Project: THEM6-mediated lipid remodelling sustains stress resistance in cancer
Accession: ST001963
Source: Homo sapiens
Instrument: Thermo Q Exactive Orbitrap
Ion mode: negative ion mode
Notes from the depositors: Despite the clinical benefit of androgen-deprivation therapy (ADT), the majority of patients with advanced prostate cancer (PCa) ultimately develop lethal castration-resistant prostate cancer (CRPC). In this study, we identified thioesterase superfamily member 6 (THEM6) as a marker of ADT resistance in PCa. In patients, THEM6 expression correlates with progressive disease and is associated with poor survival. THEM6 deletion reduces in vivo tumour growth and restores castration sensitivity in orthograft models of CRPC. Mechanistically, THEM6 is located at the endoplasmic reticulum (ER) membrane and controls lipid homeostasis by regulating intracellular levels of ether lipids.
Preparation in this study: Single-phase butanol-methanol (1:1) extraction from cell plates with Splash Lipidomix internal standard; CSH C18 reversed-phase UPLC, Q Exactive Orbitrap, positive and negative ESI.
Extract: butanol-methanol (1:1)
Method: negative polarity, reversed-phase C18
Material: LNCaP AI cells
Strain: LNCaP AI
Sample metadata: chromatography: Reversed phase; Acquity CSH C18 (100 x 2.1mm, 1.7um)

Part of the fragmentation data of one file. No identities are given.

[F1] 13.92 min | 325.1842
- 117.0911=5
- 183.0118=22
- 325.1848=1000

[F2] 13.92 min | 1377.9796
- 96.9698=94
- 143.1842=89
- 145.8155=93
- 152.9958=409
- 195.1767=80
- 255.2332=1000
- 281.2481=140
- 369.7101=99
- 391.2257=443
- 409.2326=115
- 762.4078=98
- 896.8694=120
- 1311.9568=112
- 1358.5432=104
- 1377.9673=419

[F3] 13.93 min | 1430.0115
- 152.9959=396
- 255.2332=482
- 281.2488=1000
- 283.2646=20
- 391.2259=161
- 409.2363=59
- 417.2416=212
- 435.2521=75
- 673.4833=241
- 699.4991=243
- 729.5112=22
- 755.5248=24
- 809.4744=29
- 835.4917=26
- 1430.0134=512

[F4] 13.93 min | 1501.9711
- 129.3839=112
- 136.1777=101
- 152.9959=179
- 179.5963=104
- 208.6427=99
- 255.2329=920
- 274.3680=114
- 281.2492=230
- 391.2261=177
- 543.6022=129
- 673.4794=434
- 814.7335=123
- 1219.9031=127
- 1385.4176=127
- 1404.0032=1000

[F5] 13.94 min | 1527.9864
- 107.1997=98
- 140.5722=99
- 152.9960=390
- 255.2336=470
- 281.2492=985
- 293.6208=96
- 297.5017=91
- 429.6241=109
- 487.2939=94
- 1430.0111=1000
- 1430.6648=119

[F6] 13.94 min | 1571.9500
- 110.8983=40
- 122.4484=31
- 127.8341=46
- 255.2329=77
- 281.2488=321
- 333.2431=53
- 413.6574=51
- 417.2427=78
- 427.6003=54
- 462.4331=54
- 524.6373=64
- 532.9931=66
- 847.4874=77
- 857.4690=92
- 1329.1648=72
- 1451.9933=1000
- 1544.3552=83
- 1553.9580=95

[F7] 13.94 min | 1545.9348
- 115.2594=51
- 218.5406=69
- 255.2331=204
- 281.2521=83
- 303.5601=74
- 369.8134=88
- 373.0986=99
- 435.6751=102
- 449.6916=78
- 457.2106=88
- 831.4564=337
- 979.0814=107
- 1119.8287=117
- 1425.9818=1000

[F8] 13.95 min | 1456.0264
- 152.9959=271
- 281.2488=1000
- 417.2416=231
- 435.2518=86
- 699.4990=299
- 755.5261=32
- 835.4948=40
- 1456.0284=321

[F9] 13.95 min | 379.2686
- 50.1830=878
- 52.1224=807
- 65.5771=801
- 71.9776=1000
- 97.4033=973
- 106.8866=884

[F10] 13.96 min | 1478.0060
- 152.9961=115
- 192.1548=86
- 281.2482=858
- 311.9105=83
- 417.2391=135
- 635.5598=81
- 857.4811=114
- 1413.3599=92
- 1478.0139=1000

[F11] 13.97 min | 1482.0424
- 152.9960=452
- 281.2485=1000
- 282.2520=179
- 307.2637=125
- 308.2683=111
- 417.2422=177
- 424.1376=98
- 541.3819=114
- 544.2028=98
- 694.1960=87
- 844.0701=107
- 1025.7081=100
- 1132.0264=107

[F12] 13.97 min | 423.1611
- 89.8634=35
- 325.1848=1000
- 325.2220=41
- 325.9654=193
